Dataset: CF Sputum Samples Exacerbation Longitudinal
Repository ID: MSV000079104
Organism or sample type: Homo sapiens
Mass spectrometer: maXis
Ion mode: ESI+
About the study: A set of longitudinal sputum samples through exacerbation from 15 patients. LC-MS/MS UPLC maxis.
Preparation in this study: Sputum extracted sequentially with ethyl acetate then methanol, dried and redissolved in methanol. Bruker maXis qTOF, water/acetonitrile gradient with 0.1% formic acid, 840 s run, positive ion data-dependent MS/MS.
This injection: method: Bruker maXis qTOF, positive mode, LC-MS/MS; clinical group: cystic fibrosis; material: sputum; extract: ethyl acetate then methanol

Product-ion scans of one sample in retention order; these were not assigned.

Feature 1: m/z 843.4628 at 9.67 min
174.999 ... 15%
179.093 ... 15%
184.077 ... 41%
185.079 ... 15%
216.924 ... 14%
226.952 ... 25%
409.171 ... 13%
437.181 ... 16%
445.270 ... 13%
503.159 ... 42%
523.264 ... 15%
630.799 ... 16%
650.881 ... 14%
683.813 ... 14%
780.593 ... 13%
787.548 ... 20%
840.723 ... 14%
843.459 ... 100%

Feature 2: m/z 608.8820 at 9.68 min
129.990 ... 19%
134.998 ... 17%
158.964 ... 29%
176.964 ... 17%
197.083 ... 19%
200.952 ... 100%
226.947 ... 15%
265.966 ... 16%
270.978 ... 15%
357.141 ... 16%
380.355 ... 17%
432.827 ... 20%
434.895 ... 16%
453.306 ... 22%
478.829 ... 15%
534.869 ... 19%
538.968 ... 17%
606.711 ... 19%

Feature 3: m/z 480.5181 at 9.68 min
109.105 ... 13%
118.977 ... 11%
140.959 ... 12%
210.945 ... 9%
217.050 ... 10%
232.923 ... 16%
248.947 ... 11%
256.264 ... 10%
257.258 ... 12%
308.912 ... 14%
313.082 ... 10%
412.837 ... 10%
435.244 ... 11%
448.286 ... 11%
473.319 ... 9%
477.376 ... 13%
478.545 ... 11%
480.516 ... 100%

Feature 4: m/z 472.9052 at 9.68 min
129.988 ... 42%
135.002 ... 80%
138.014 ... 28%
158.968 ... 46%
200.963 ... 100%
208.765 ... 27%
216.918 ... 22%
226.948 ... 50%
330.879 ... 49%
408.400 ... 36%
409.173 ... 36%
428.210 ... 36%
471.346 ... 46%

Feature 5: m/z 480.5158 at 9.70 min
138.152 ... 15%
140.954 ... 12%
142.169 ... 13%
162.940 ... 10%
222.906 ... 11%
228.239 ... 14%
230.928 ... 25%
240.920 ... 15%
256.260 ... 12%
262.907 ... 11%
266.095 ... 12%
280.102 ... 13%
280.858 ... 11%
291.184 ... 10%
354.862 ... 16%
391.203 ... 14%
478.539 ... 11%
480.518 ... 100%

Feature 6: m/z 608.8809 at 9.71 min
129.991 ... 21%
158.963 ... 44%
180.115 ... 22%
192.081 ... 24%
200.953 ... 100%
226.952 ... 78%
229.042 ... 19%
263.117 ... 22%
266.128 ... 20%
270.980 ... 38%
282.090 ... 28%
335.186 ... 22%
336.919 ... 22%
368.900 ... 22%
371.155 ... 20%
419.222 ... 26%
606.402 ... 23%
607.211 ... 20%

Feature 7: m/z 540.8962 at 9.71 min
123.084 ... 19%
129.984 ... 15%
130.056 ... 13%
135.004 ... 17%
162.946 ... 15%
197.978 ... 12%
200.954 ... 100%
226.953 ... 15%
270.130 ... 12%
282.328 ... 15%
286.315 ... 17%
300.899 ... 13%
311.088 ... 16%
422.844 ... 13%
444.871 ... 13%
499.792 ... 13%
507.833 ... 15%
537.617 ... 15%

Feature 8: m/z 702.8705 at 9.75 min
124.997 ... 9%
137.134 ... 9%
150.129 ... 39%
151.129 ... 10%
181.091 ... 10%
183.090 ... 10%
184.075 ... 48%
208.889 ... 9%
226.953 ... 100%
294.946 ... 25%
337.277 ... 17%
339.291 ... 12%
340.303 ... 10%
342.300 ... 11%
362.929 ... 27%
430.908 ... 18%
502.511 ... 10%
701.269 ... 15%

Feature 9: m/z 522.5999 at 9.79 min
158.963 ... 11%
174.957 ... 9%
200.955 ... 9%
226.951 ... 9%
241.150 ... 11%
249.922 ... 10%
302.880 ... 9%
339.298 ... 11%
362.824 ... 8%
377.334 ... 11%
385.171 ... 14%
390.848 ... 10%
407.311 ... 8%
478.886 ... 13%
480.520 ... 10%
481.520 ... 11%
520.173 ... 8%
522.599 ... 100%

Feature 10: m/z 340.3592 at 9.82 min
100.114 ... 21%
102.093 ... 36%
103.093 ... 24%
111.118 ... 22%
116.107 ... 39%
130.124 ... 21%
149.131 ... 18%
163.151 ... 16%
166.157 ... 16%
172.173 ... 21%
227.032 ... 19%
228.230 ... 18%
256.260 ... 17%
264.264 ... 18%
270.280 ... 14%
315.212 ... 20%
326.189 ... 15%
340.361 ... 100%

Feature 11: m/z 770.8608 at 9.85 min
135.120 ... 7%
158.962 ... 9%
164.012 ... 13%
174.949 ... 7%
184.074 ... 100%
185.072 ... 8%
197.019 ... 7%
226.951 ... 36%
362.931 ... 43%
363.936 ... 10%
430.920 ... 15%
454.294 ... 7%
563.547 ... 8%
629.545 ... 8%
709.517 ... 23%
710.539 ... 10%
731.511 ... 10%
768.598 ... 11%

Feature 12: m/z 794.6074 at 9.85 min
184.074 ... 100%
185.075 ... 14%
195.001 ... 13%
216.988 ... 13%
614.817 ... 15%
682.138 ... 16%
684.776 ... 13%
722.560 ... 23%
723.560 ... 34%
724.566 ... 15%
733.508 ... 18%
735.531 ... 18%
735.552 ... 15%
735.568 ... 41%
737.550 ... 16%
738.555 ... 17%
792.583 ... 20%
794.610 ... 58%

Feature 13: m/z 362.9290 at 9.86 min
113.093 ... 20%
158.964 ... 100%
163.144 ... 29%
226.953 ... 60%
232.058 ... 27%
289.144 ... 32%
300.885 ... 18%
343.081 ... 24%

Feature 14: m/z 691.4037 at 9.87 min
158.966 ... 43%
160.012 ... 34%
179.075 ... 35%
200.951 ... 38%
216.932 ... 74%
226.954 ... 100%
227.962 ... 69%
282.961 ... 36%
319.150 ... 34%
337.310 ... 87%
375.940 ... 44%
390.856 ... 38%
398.896 ... 38%
413.921 ... 37%
416.902 ... 35%
446.388 ... 35%
584.828 ... 43%
691.402 ... 38%

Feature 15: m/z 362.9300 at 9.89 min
90.974 ... 29%
151.133 ... 32%
158.966 ... 100%
174.129 ... 28%
185.968 ... 13%
200.927 ... 12%
226.950 ... 26%
282.883 ... 19%
320.948 ... 12%
343.405 ... 19%
346.210 ... 21%
347.188 ... 30%

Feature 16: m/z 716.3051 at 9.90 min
135.003 ... 52%
158.966 ... 65%
184.075 ... 29%
187.077 ... 34%
222.918 ... 28%
226.957 ... 78%
242.927 ... 80%
247.095 ... 31%
273.108 ... 27%
375.959 ... 26%
378.916 ... 26%
398.874 ... 36%
416.900 ... 28%
446.911 ... 29%
447.924 ... 29%
613.130 ... 26%
713.525 ... 41%
716.309 ... 100%

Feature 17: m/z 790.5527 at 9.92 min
90.974 ... 9%
158.966 ... 9%
184.075 ... 100%
185.075 ... 13%
226.951 ... 28%
243.932 ... 8%
525.402 ... 13%
605.555 ... 8%
606.564 ... 10%
607.560 ... 10%
702.767 ... 9%
722.555 ... 14%
725.595 ... 8%
733.516 ... 12%
734.509 ... 11%
788.552 ... 17%
788.625 ... 8%
790.555 ... 11%

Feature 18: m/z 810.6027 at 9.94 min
146.982 ... 19%
158.959 ... 23%
184.074 ... 100%
207.998 ... 54%
234.152 ... 15%
265.968 ... 26%
336.929 ... 26%
362.923 ... 21%
404.934 ... 18%
472.897 ... 23%
625.514 ... 15%
626.812 ... 15%
745.537 ... 19%
749.523 ... 28%
751.530 ... 47%
807.572 ... 29%
808.588 ... 16%
810.603 ... 50%

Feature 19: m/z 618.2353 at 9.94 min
158.967 ... 29%
164.915 ... 33%
200.944 ... 31%
227.959 ... 32%
240.915 ... 33%
242.927 ... 29%
265.972 ... 32%
276.927 ... 39%
336.930 ... 29%
399.242 ... 33%
413.201 ... 34%
449.353 ... 31%
466.219 ... 30%
501.462 ... 32%
585.396 ... 36%
615.582 ... 52%
615.799 ... 31%
618.237 ... 100%

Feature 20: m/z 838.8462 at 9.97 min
158.965 ... 22%
184.075 ... 25%
226.952 ... 100%
228.952 ... 21%
295.011 ... 28%
362.928 ... 67%
366.877 ... 19%
430.922 ... 49%
498.898 ... 33%
499.930 ... 24%
565.247 ... 20%
674.741 ... 31%
699.557 ... 22%
769.578 ... 21%
770.507 ... 25%
778.592 ... 25%
779.615 ... 20%
835.598 ... 20%

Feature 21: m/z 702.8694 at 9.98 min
158.963 ... 9%
184.075 ... 33%
205.192 ... 7%
226.955 ... 100%
227.958 ... 9%
280.274 ... 11%
294.949 ... 29%
306.276 ... 10%
337.274 ... 37%
338.277 ... 35%
339.291 ... 41%
345.266 ... 7%
362.930 ... 21%
364.263 ... 12%
430.918 ... 10%
530.019 ... 8%
559.512 ... 10%
700.560 ... 7%

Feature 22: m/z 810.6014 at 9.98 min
184.076 ... 100%
191.180 ... 16%
207.999 ... 40%
226.953 ... 24%
336.929 ... 23%
339.280 ... 16%
404.912 ... 20%
559.791 ... 16%
626.533 ... 15%
627.550 ... 51%
744.501 ... 25%
746.503 ... 19%
749.520 ... 17%
751.518 ... 20%
807.580 ... 16%
807.621 ... 16%
808.576 ... 31%
810.608 ... 30%

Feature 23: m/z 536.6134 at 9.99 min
139.035 ... 6%
158.962 ... 7%
197.000 ... 7%
198.951 ... 8%
226.954 ... 7%
230.929 ... 6%
240.257 ... 6%
249.114 ... 9%
265.969 ... 7%
283.288 ... 12%
366.906 ... 6%
420.837 ... 6%
420.878 ... 6%
445.073 ... 6%
469.339 ... 7%
500.803 ... 9%
533.861 ... 8%
536.611 ... 100%

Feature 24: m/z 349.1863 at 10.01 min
140.961 ... 26%
223.099 ... 31%
239.163 ... 34%
264.274 ... 35%
305.153 ... 38%
349.185 ... 100%

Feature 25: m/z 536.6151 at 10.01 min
129.987 ... 9%
132.098 ... 12%
158.969 ... 11%
163.083 ... 9%
168.169 ... 9%
179.973 ... 8%
197.979 ... 22%
226.954 ... 7%
235.094 ... 7%
263.201 ... 7%
265.966 ... 9%
355.166 ... 9%
371.220 ... 7%
403.173 ... 7%
495.362 ... 12%
534.574 ... 7%
534.832 ... 7%
536.612 ... 100%

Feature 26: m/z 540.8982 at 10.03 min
132.102 ... 32%
135.001 ... 67%
168.136 ... 36%
177.088 ... 27%
200.953 ... 100%
202.991 ... 26%
226.955 ... 32%
233.114 ... 28%
244.975 ... 29%
270.981 ... 40%
312.885 ... 31%
380.327 ... 26%
388.887 ... 32%
442.703 ... 31%
453.403 ... 29%
471.225 ... 27%
537.627 ... 37%
538.588 ... 35%

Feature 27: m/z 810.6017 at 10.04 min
136.103 ... 24%
146.982 ... 23%
150.130 ... 22%
184.072 ... 100%
208.001 ... 24%
226.951 ... 67%
311.303 ... 23%
336.930 ... 23%
337.280 ... 32%
362.932 ... 39%
430.916 ... 29%
627.544 ... 25%
648.765 ... 23%
742.578 ... 28%
744.492 ... 40%
752.512 ... 24%
808.578 ... 32%
810.597 ... 73%

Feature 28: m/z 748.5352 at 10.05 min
136.078 ... 20%
164.009 ... 64%
184.075 ... 100%
226.955 ... 30%
336.937 ... 31%
359.259 ... 37%
361.280 ... 28%
387.296 ... 20%
388.303 ... 18%
420.890 ... 21%
430.907 ... 29%
549.806 ... 20%
611.544 ... 22%
705.488 ... 43%
706.478 ... 49%
744.489 ... 44%
745.504 ... 28%
746.514 ... 24%

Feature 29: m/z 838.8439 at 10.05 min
158.963 ... 36%
162.055 ... 24%
184.082 ... 20%
208.001 ... 21%
226.953 ... 71%
308.954 ... 19%
362.930 ... 61%
365.318 ... 17%
430.918 ... 100%
431.929 ... 19%
498.904 ... 38%
669.519 ... 18%
700.537 ... 17%
770.521 ... 16%
771.500 ... 19%
776.593 ... 22%
777.591 ... 21%
836.634 ... 22%

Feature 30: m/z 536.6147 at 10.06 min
107.963 ... 9%
116.049 ... 9%
129.986 ... 11%
135.000 ... 8%
158.972 ... 9%
164.946 ... 8%
210.053 ... 8%
226.953 ... 13%
265.970 ... 19%
349.194 ... 10%
378.216 ... 11%
386.274 ... 8%
421.250 ... 10%
434.845 ... 13%
469.328 ... 10%
471.336 ... 8%
518.482 ... 10%
536.611 ... 100%

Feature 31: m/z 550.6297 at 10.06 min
142.939 ... 13%
150.066 ... 9%
208.889 ... 10%
226.247 ... 10%
226.960 ... 13%
263.208 ... 15%
280.918 ... 11%
287.167 ... 13%
298.914 ... 10%
313.186 ... 51%
395.117 ... 10%
413.277 ... 9%
439.135 ... 12%
446.278 ... 15%
481.363 ... 15%
547.350 ... 11%
548.850 ... 12%
550.631 ... 100%

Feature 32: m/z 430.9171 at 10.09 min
90.980 ... 16%
94.073 ... 12%
158.965 ... 100%
159.122 ... 12%
161.094 ... 13%
163.114 ... 25%
165.088 ... 32%
167.072 ... 13%
179.115 ... 13%
191.113 ... 26%
192.100 ... 12%
193.122 ... 11%
205.133 ... 13%
222.909 ... 15%
226.951 ... 29%
311.303 ... 19%
317.255 ... 14%
317.283 ... 11%

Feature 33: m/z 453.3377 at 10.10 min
123.042 ... 16%
162.935 ... 17%
187.039 ... 100%
188.040 ... 27%
200.958 ... 13%
205.050 ... 20%
221.151 ... 14%
231.931 ... 14%
289.899 ... 19%
305.066 ... 13%
309.157 ... 21%
317.106 ... 21%
327.827 ... 13%
385.304 ... 14%
439.160 ... 12%
451.211 ... 12%
451.253 ... 11%
451.367 ... 12%

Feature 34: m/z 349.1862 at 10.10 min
149.122 ... 30%
165.189 ... 6%
167.069 ... 20%
218.045 ... 12%
226.043 ... 18%
264.280 ... 26%
307.131 ... 17%
335.172 ... 15%
349.187 ... 100%

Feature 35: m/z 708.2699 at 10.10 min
158.964 ... 13%
187.121 ... 10%
226.953 ... 22%
242.921 ... 9%
311.296 ... 8%
352.896 ... 8%
365.939 ... 9%
505.808 ... 8%
524.818 ... 9%
553.227 ... 8%
560.455 ... 8%
653.656 ... 8%
667.243 ... 100%
668.245 ... 44%
669.244 ... 60%
670.243 ... 11%
706.427 ... 9%
706.556 ... 8%

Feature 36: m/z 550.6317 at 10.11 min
135.003 ... 10%
158.959 ... 10%
200.952 ... 20%
226.952 ... 11%
230.925 ... 10%
237.112 ... 10%
263.201 ... 11%
288.890 ... 13%
313.184 ... 27%
322.877 ... 13%
329.255 ... 10%
347.181 ... 11%
367.208 ... 11%
405.193 ... 10%
413.326 ... 10%
493.565 ... 10%
548.514 ... 14%
550.627 ... 100%

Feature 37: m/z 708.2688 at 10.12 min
226.949 ... 25%
242.926 ... 19%
297.268 ... 15%
308.898 ... 16%
310.902 ... 17%
317.325 ... 14%
323.141 ... 13%
389.158 ... 14%
437.893 ... 13%
458.837 ... 14%
502.907 ... 13%
559.353 ... 14%
565.602 ... 14%
667.238 ... 100%
668.247 ... 56%
669.241 ... 78%
671.952 ... 14%
705.423 ... 24%

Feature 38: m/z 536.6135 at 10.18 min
123.047 ... 10%
129.993 ... 10%
137.136 ... 12%
158.966 ... 14%
197.967 ... 10%
221.109 ... 10%
221.231 ... 22%
265.964 ... 18%
282.282 ... 9%
282.311 ... 10%
284.301 ... 10%
285.295 ... 10%
341.141 ... 9%
432.255 ... 10%
447.086 ... 8%
534.390 ... 9%
534.491 ... 10%
536.613 ... 100%

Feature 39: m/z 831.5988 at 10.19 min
147.092 ... 5%
150.129 ... 100%
151.134 ... 14%
152.136 ... 4%
158.964 ... 7%
184.075 ... 6%
200.954 ... 4%
213.950 ... 4%
217.109 ... 4%
226.949 ... 12%
352.906 ... 6%
376.113 ... 4%
420.889 ... 9%
447.886 ... 4%
489.149 ... 4%
642.706 ... 4%
697.531 ... 4%
828.591 ... 4%

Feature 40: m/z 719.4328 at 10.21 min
135.118 ... 17%
146.979 ... 17%
164.011 ... 46%
175.957 ... 18%
183.087 ... 17%
184.072 ... 48%
226.953 ... 48%
242.924 ... 26%
310.931 ... 27%
311.931 ... 19%
339.287 ... 17%
347.300 ... 20%
397.280 ... 16%
446.898 ... 21%
495.295 ... 19%
558.817 ... 24%
679.462 ... 38%
719.436 ... 100%

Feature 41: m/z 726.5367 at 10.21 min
119.086 ... 100%
120.092 ... 33%
164.010 ... 51%
226.955 ... 22%
267.269 ... 40%
337.279 ... 72%
339.289 ... 39%
390.263 ... 25%
413.327 ... 23%
441.231 ... 25%
541.466 ... 23%
562.523 ... 31%
585.528 ... 27%
680.478 ... 35%
681.481 ... 21%
682.491 ... 21%
723.538 ... 25%
724.532 ... 54%

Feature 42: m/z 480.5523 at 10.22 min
158.976 ... 7%
206.094 ... 5%
236.986 ... 6%
242.285 ... 7%
257.322 ... 6%
266.196 ... 9%
275.154 ... 5%
278.911 ... 5%
304.885 ... 9%
305.094 ... 7%
347.886 ... 6%
380.868 ... 6%
391.262 ... 10%
413.281 ... 4%
423.446 ... 4%
478.259 ... 8%
478.337 ... 4%
480.552 ... 100%

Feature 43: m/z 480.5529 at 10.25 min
137.024 ... 6%
162.948 ... 8%
208.949 ... 6%
209.082 ... 7%
214.256 ... 9%
222.918 ... 7%
230.930 ... 8%
240.918 ... 10%
243.293 ... 9%
254.281 ... 6%
289.160 ... 9%
301.140 ... 7%
347.860 ... 7%
374.914 ... 8%
376.148 ... 9%
442.297 ... 7%
478.316 ... 9%
480.555 ... 100%

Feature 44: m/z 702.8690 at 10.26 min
90.981 ... 8%
95.089 ... 9%
111.129 ... 7%
137.096 ... 8%
158.964 ... 17%
184.075 ... 59%
185.080 ... 9%
226.953 ... 100%
266.291 ... 17%
294.942 ... 10%
337.276 ... 40%
338.287 ... 11%
339.292 ... 48%
362.932 ... 19%
364.267 ... 10%
430.920 ... 11%
453.052 ... 8%
667.242 ... 10%

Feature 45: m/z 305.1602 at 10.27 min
91.056 ... 46%
199.131 ... 43%
212.240 ... 56%
213.267 ... 24%
276.162 ... 25%
279.220 ... 8%
303.182 ... 30%
305.159 ... 100%

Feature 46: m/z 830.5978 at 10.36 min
150.129 ... 100%
151.133 ... 15%
184.073 ... 13%
226.953 ... 13%
336.931 ... 16%
352.896 ... 11%
355.132 ... 8%
355.792 ... 8%
361.277 ... 9%
362.932 ... 8%
420.889 ... 18%
497.347 ... 9%
514.890 ... 8%
538.423 ... 9%
602.679 ... 8%
727.031 ... 8%
785.555 ... 8%
828.540 ... 8%

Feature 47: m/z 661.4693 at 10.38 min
161.063 ... 11%
208.070 ... 11%
225.079 ... 18%
226.948 ... 10%
227.083 ... 9%
237.109 ... 9%
258.934 ... 11%
362.927 ... 9%
403.233 ... 10%
411.374 ... 12%
456.834 ... 9%
489.310 ... 13%
522.814 ... 9%
592.409 ... 9%
658.490 ... 12%
659.509 ... 11%
659.522 ... 10%
661.469 ... 100%

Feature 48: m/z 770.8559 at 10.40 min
123.118 ... 13%
164.008 ... 20%
184.074 ... 64%
185.082 ... 21%
194.999 ... 19%
226.953 ... 100%
294.939 ... 11%
362.928 ... 62%
375.928 ... 11%
430.918 ... 51%
431.915 ... 25%
582.784 ... 12%
589.545 ... 11%
659.326 ... 12%
669.483 ... 11%
703.450 ... 19%
709.517 ... 26%
768.586 ... 15%

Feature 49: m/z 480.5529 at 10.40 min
141.169 ... 5%
158.966 ... 6%
192.031 ... 4%
207.912 ... 4%
209.079 ... 4%
216.025 ... 6%
216.092 ... 4%
242.279 ... 4%
243.294 ... 5%
251.128 ... 4%
256.311 ... 4%
257.301 ... 5%
285.114 ... 5%
345.244 ... 5%
372.183 ... 4%
411.326 ... 4%
430.858 ... 6%
480.551 ... 100%

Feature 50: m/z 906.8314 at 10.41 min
129.986 ... 19%
135.007 ... 22%
137.087 ... 19%
158.965 ... 33%
200.951 ... 22%
226.953 ... 59%
270.987 ... 20%
362.927 ... 80%
430.915 ... 100%
498.899 ... 44%
630.844 ... 22%
702.682 ... 18%
741.836 ... 19%
772.584 ... 30%
786.721 ... 21%
801.212 ... 20%
835.657 ... 18%
836.680 ... 18%

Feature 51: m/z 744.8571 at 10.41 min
135.000 ... 27%
185.079 ... 23%
240.282 ... 24%
268.937 ... 23%
270.979 ... 37%
336.931 ... 36%
338.932 ... 29%
401.949 ... 43%
436.303 ... 23%
459.236 ... 28%
472.906 ... 100%
474.944 ... 26%
540.888 ... 24%
604.561 ... 23%
608.757 ... 24%
646.254 ... 26%
742.584 ... 24%
742.619 ... 38%

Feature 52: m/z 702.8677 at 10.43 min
107.084 ... 10%
124.018 ... 10%
135.116 ... 11%
139.112 ... 10%
184.076 ... 32%
187.151 ... 12%
226.954 ... 100%
227.953 ... 11%
294.941 ... 11%
297.275 ... 10%
337.277 ... 30%
339.292 ... 29%
340.297 ... 15%
362.932 ... 17%
364.261 ... 22%
430.911 ... 23%
562.525 ... 10%
647.291 ... 11%

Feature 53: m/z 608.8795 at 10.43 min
129.988 ... 13%
158.964 ... 20%
200.953 ... 100%
201.958 ... 13%
221.121 ... 13%
226.954 ... 19%
235.161 ... 13%
237.112 ... 14%
265.963 ... 22%
270.985 ... 21%
271.981 ... 13%
284.291 ... 15%
309.336 ... 16%
322.877 ... 17%
336.922 ... 25%
508.614 ... 13%
606.640 ... 14%
607.280 ... 13%

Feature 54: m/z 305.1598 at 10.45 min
91.051 ... 25%
135.100 ... 23%
212.241 ... 40%
216.154 ... 34%
242.248 ... 28%
263.143 ... 34%
290.082 ... 27%
303.137 ... 22%
305.161 ... 100%

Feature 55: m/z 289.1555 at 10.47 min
107.985 ... 100%
147.005 ... 78%
150.992 ... 93%
163.017 ... 85%
190.171 ... 83%
216.171 ... 64%
232.094 ... 88%
245.028 ... 53%
276.165 ... 83%
287.167 ... 44%

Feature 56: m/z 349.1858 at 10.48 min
123.038 ... 25%
147.986 ... 3%
252.233 ... 3%
278.901 ... 23%
324.147 ... 7%
327.946 ... 23%
346.710 ... 5%
349.186 ... 100%

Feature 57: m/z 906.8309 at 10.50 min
150.130 ... 44%
184.079 ... 27%
226.952 ... 31%
287.002 ... 33%
326.064 ... 35%
362.929 ... 100%
363.917 ... 29%
430.918 ... 63%
498.900 ... 40%
566.904 ... 42%
615.839 ... 30%
639.346 ... 27%
720.210 ... 31%
738.473 ... 27%
738.792 ... 38%
747.492 ... 28%
772.516 ... 30%
788.777 ... 38%

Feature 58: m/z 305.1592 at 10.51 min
91.051 ... 38%
92.063 ... 38%
212.240 ... 56%
223.007 ... 31%
266.173 ... 20%
273.134 ... 25%
305.161 ... 100%

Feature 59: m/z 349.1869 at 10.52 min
126.979 ... 30%
160.037 ... 32%
164.943 ... 30%
219.045 ... 17%
276.162 ... 27%
306.786 ... 6%
349.186 ... 100%

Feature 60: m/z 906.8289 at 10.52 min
132.984 ... 19%
226.952 ... 55%
242.930 ... 22%
294.942 ... 31%
362.931 ... 100%
396.931 ... 17%
404.953 ... 18%
430.918 ... 53%
498.907 ... 58%
566.904 ... 26%
577.526 ... 18%
698.810 ... 27%
770.508 ... 26%
776.778 ... 19%
806.262 ... 20%
822.704 ... 19%
837.688 ... 18%
890.545 ... 20%

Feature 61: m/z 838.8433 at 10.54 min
146.988 ... 10%
208.001 ... 11%
226.952 ... 56%
242.930 ... 10%
362.929 ... 46%
365.924 ... 12%
430.917 ... 100%
431.912 ... 11%
498.909 ... 18%
504.917 ... 11%
566.893 ... 20%
648.745 ... 10%
660.784 ... 12%
702.877 ... 14%
709.292 ... 10%
771.506 ... 13%
776.595 ... 10%
836.638 ... 11%

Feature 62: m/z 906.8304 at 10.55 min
184.076 ... 19%
226.954 ... 65%
289.228 ... 18%
294.934 ... 25%
326.066 ... 34%
362.928 ... 19%
364.941 ... 19%
381.299 ... 17%
430.915 ... 100%
498.906 ... 29%
500.927 ... 17%
533.355 ... 18%
557.885 ... 17%
566.900 ... 47%
634.892 ... 33%
646.294 ... 23%
692.846 ... 20%
842.695 ... 18%

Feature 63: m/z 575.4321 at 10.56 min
123.047 ... 7%
158.963 ... 7%
159.130 ... 6%
165.087 ... 7%
175.951 ... 6%
236.992 ... 6%
296.349 ... 7%
351.182 ... 6%
409.193 ... 6%
463.305 ... 22%
464.307 ... 11%
469.339 ... 6%
485.467 ... 7%
487.421 ... 6%
506.869 ... 6%
572.982 ... 7%
573.451 ... 7%
575.432 ... 100%

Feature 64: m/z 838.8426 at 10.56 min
135.005 ... 14%
158.968 ... 19%
226.954 ... 77%
227.959 ... 13%
326.207 ... 12%
362.932 ... 84%
430.915 ... 100%
432.920 ... 16%
484.253 ... 15%
487.096 ... 12%
498.902 ... 31%
533.429 ... 13%
566.889 ... 16%
610.885 ... 12%
641.819 ... 15%
670.766 ... 15%
770.495 ... 13%
836.663 ... 12%

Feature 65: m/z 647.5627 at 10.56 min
129.989 ... 15%
150.134 ... 15%
200.955 ... 29%
205.050 ... 20%
226.956 ... 17%
239.961 ... 15%
242.927 ... 18%
258.121 ... 16%
265.972 ... 16%
282.318 ... 31%
341.358 ... 16%
376.893 ... 15%
423.266 ... 16%
504.452 ... 16%
608.414 ... 24%
609.422 ... 18%
644.469 ... 16%
647.557 ... 100%

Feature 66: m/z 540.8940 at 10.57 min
132.987 ... 17%
135.006 ... 29%
181.088 ... 17%
200.955 ... 100%
226.954 ... 38%
267.158 ... 19%
267.982 ... 19%
268.934 ... 18%
271.127 ... 17%
273.039 ... 18%
336.931 ... 31%
395.204 ... 19%
401.189 ... 17%
401.931 ... 20%
402.989 ... 20%
404.914 ... 18%
484.411 ... 22%
539.216 ... 22%

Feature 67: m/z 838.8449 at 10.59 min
137.096 ... 13%
158.966 ... 12%
166.067 ... 11%
226.952 ... 41%
294.945 ... 19%
362.928 ... 100%
367.224 ... 12%
412.016 ... 11%
430.915 ... 87%
432.926 ... 11%
438.193 ... 12%
492.893 ... 12%
498.903 ... 24%
595.824 ... 13%
639.476 ... 11%
670.282 ... 12%
728.797 ... 11%
770.533 ... 11%

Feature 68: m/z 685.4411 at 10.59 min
150.130 ... 31%
176.104 ... 32%
177.093 ... 37%
197.075 ... 31%
216.918 ... 28%
227.956 ... 36%
308.916 ... 28%
320.236 ... 29%
324.158 ... 27%
399.031 ... 27%
434.895 ... 32%
515.391 ... 32%
546.489 ... 34%
574.831 ... 32%
617.410 ... 28%
643.307 ... 30%
683.584 ... 35%
685.445 ... 100%

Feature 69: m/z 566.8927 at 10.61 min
123.040 ... 6%
136.108 ... 7%
158.966 ... 30%
159.970 ... 7%
177.091 ... 7%
209.085 ... 6%
226.953 ... 100%
227.956 ... 20%
228.955 ... 7%
242.294 ... 7%
247.095 ... 6%
311.296 ... 6%
314.898 ... 6%
325.155 ... 11%
522.559 ... 6%
524.886 ... 6%
553.036 ... 9%
565.281 ... 6%

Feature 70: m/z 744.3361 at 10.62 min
124.018 ... 30%
183.092 ... 33%
184.076 ... 35%
200.955 ... 40%
226.948 ... 39%
265.963 ... 62%
270.979 ... 33%
295.938 ... 31%
336.929 ... 88%
362.961 ... 31%
404.911 ... 55%
418.257 ... 29%
469.344 ... 30%
488.449 ... 30%
515.143 ... 36%
566.777 ... 37%
683.605 ... 34%
744.341 ... 100%

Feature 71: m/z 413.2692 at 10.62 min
123.042 ... 34%
138.065 ... 28%
140.956 ... 27%
150.127 ... 100%
159.039 ... 30%
171.002 ... 36%
177.091 ... 34%
197.086 ... 44%
271.082 ... 37%
300.312 ... 31%
339.137 ... 22%
345.215 ... 27%
345.244 ... 25%
371.158 ... 23%
373.151 ... 26%
380.173 ... 29%
410.446 ... 22%
411.437 ... 39%

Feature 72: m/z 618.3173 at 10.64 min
226.950 ... 4%
298.910 ... 4%
315.015 ... 4%
315.058 ... 13%
316.060 ... 8%
317.058 ... 11%
333.068 ... 30%
334.072 ... 11%
335.068 ... 11%
347.025 ... 5%
521.228 ... 100%
522.230 ... 43%
523.224 ... 38%
524.229 ... 12%
525.221 ... 4%
577.296 ... 8%
578.294 ... 5%
579.277 ... 5%

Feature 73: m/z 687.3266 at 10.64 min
137.057 ... 37%
150.091 ... 37%
150.129 ... 43%
158.966 ... 41%
163.151 ... 37%
175.935 ... 41%
197.089 ... 46%
226.956 ... 75%
276.950 ... 38%
281.149 ... 37%
282.950 ... 37%
352.367 ... 42%
353.914 ... 41%
398.888 ... 38%
553.335 ... 40%
685.443 ... 100%
685.577 ... 47%
687.327 ... 93%

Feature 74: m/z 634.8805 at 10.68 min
90.976 ... 4%
140.968 ... 3%
158.965 ... 12%
211.087 ... 4%
226.954 ... 100%
227.956 ... 4%
294.940 ... 9%
298.927 ... 4%
334.873 ... 3%
362.924 ... 10%
430.932 ... 4%
479.186 ... 4%
482.536 ... 4%
483.365 ... 5%
541.916 ... 5%
553.326 ... 3%
576.345 ... 4%
592.777 ... 3%
